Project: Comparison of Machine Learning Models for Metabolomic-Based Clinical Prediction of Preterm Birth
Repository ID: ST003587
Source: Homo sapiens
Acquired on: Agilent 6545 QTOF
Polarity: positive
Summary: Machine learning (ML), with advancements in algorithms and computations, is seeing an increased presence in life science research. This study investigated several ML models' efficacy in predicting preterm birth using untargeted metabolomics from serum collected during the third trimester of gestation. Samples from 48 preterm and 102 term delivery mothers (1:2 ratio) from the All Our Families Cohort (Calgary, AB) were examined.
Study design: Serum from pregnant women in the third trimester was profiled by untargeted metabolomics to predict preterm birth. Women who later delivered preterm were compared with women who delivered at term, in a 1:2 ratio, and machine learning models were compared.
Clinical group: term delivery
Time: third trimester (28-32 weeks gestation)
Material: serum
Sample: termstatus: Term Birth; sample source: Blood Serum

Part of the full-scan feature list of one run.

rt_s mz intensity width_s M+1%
613 635.432 6.4e3 9 -
614 522.354 9.4e3 4 -
615 343.223 1.8e4 3 13
616 563.357 7.4e3 12 56
617 287.197 7.1e3 3 15
619 349.197 6.4e3 4 17
619 424.271 7.1e3 11 39
620 541.344 8.2e3 13 54
622 235.168 5.5e3 4 15
623 309.205 8.9e3 4 14
625 531.351 5.9e3 3 26
625 519.331 8.7e3 14 16
625 548.378 5.2e3 3 22
625 553.334 1.4e5 3 23
625 576.409 6.0e3 3 -
626 489.338 6.9e3 3 19
626 269.208 4.6e4 4 9
626 280.654 1.1e4 5 27
627 522.355 1.1e5 5 22
627 544.336 4.7e4 4 19
627 445.312 1.1e4 4 18
627 313.234 2.8e4 4 12
628 401.286 1.7e4 4 18
628 357.260 2.0e4 4 15
630 504.350 5.4e3 4 23
630 481.277 1.2e5 3 18
630 299.161 1.0e5 4 11
630 322.237 4.8e4 4 14
630 294.206 1.4e4 3 15
630 221.117 1.2e4 3 12
630 476.320 5.7e3 3 26
632 497.318 8.9e3 12 48
637 592.378 5.8e3 13 20
639 475.305 8.5e3 12 47
640 421.231 4.1e4 3 11
640 399.249 1.4e4 3 14
640 277.179 5.6e3 3 13
644 570.365 6.8e3 13 20
645 453.291 6.7e3 12 47
646 90.507 7.2e3 140 -
650 548.352 6.9e3 12 55
655 291.229 2.0e4 4 14
655 495.292 8.4e3 3 22
657 301.141 2.2e5 5 13
657 579.291 1.1e4 4 26
657 279.158 1.0e4 4 16
657 324.216 8.1e3 5 17
658 526.339 6.2e3 13 57
658 149.023 1.1e4 5 -
662 379.186 5.4e3 6 20
662 331.187 5.3e3 4 16
664 349.176 9.0e3 4 18
665 504.326 5.8e3 12 17
667 415.302 5.4e3 4 18
668 327.249 8.7e3 4 13
668 283.223 7.0e3 5 14
668 371.276 6.4e3 4 17
674 482.314 5.7e3 9 16
707 309.203 1.2e4 4 13
723 437.286 3.7e4 2 16
723 460.362 6.8e3 3 24
723 367.187 6.8e3 4 17
731 144.982 8.3e3 91 -
733 385.166 7.8e3 3 19
734 494.564 6.2e3 7 31
742 361.166 2.0e4 4 17
747 184.985 6.4e3 6 -
748 682.362 2.6e4 3 26
749 659.286 1.8e4 3 25
750 337.166 1.8e4 7 15
750 463.338 5.9e3 4 24
750 489.353 5.3e3 4 22
750 535.396 1.3e4 3 23
751 509.380 9.8e3 3 23
752 522.596 1.5e4 8 29
758 184.985 5.5e3 24 7
771 550.627 1.4e4 11 34
774 514.445 8.6e3 3 23
774 469.387 6.2e3 3 23
778 561.412 6.2e4 3 26
778 491.369 2.5e4 3 18
778 583.393 1.6e4 3 25
778 513.351 9.6e3 2 21
778 537.411 6.3e3 3 27
779 563.428 1.7e5 4 28
779 585.409 4.9e4 3 24
779 607.390 5.4e3 3 28
787 513.351 8.3e3 3 22
788 491.370 2.8e4 4 21
788 535.395 6.2e3 3 25
789 563.427 8.5e4 3 24
789 585.409 2.7e4 3 25
846 617.474 8.4e3 4 31
846 519.400 8.1e3 3 25
846 542.476 6.1e3 4 28
847 423.250 1.3e4 5 18
854 144.982 9.0e3 97 -
876 585.269 1.5e4 6 26
885 184.985 3.6e4 14 -
885 243.884 7.4e3 12 -
885 98.961 1.7e4 13 -
885 143.959 1.5e4 13 -
885 201.975 1.5e4 10 4
885 69.994 1.2e4 8 -
885 186.981 1.0e4 14 -
885 91.504 8.1e3 9 -
886 100.956 5.2e3 12 -
886 90.507 2.5e4 9 -
886 99.969 6.2e3 14 -
886 145.954 5.6e3 13 -
891 281.247 5.8e3 6 17
939 121.051 2.7e4 2 -
1008 923.012 3.4e4 7 -
1011 121.051 3.5e4 2 -
1064 121.051 3.1e4 9 -
1075 922.010 2.0e5 5 -
1129 121.051 2.7e4 9 -
1138 923.012 3.2e4 9 -
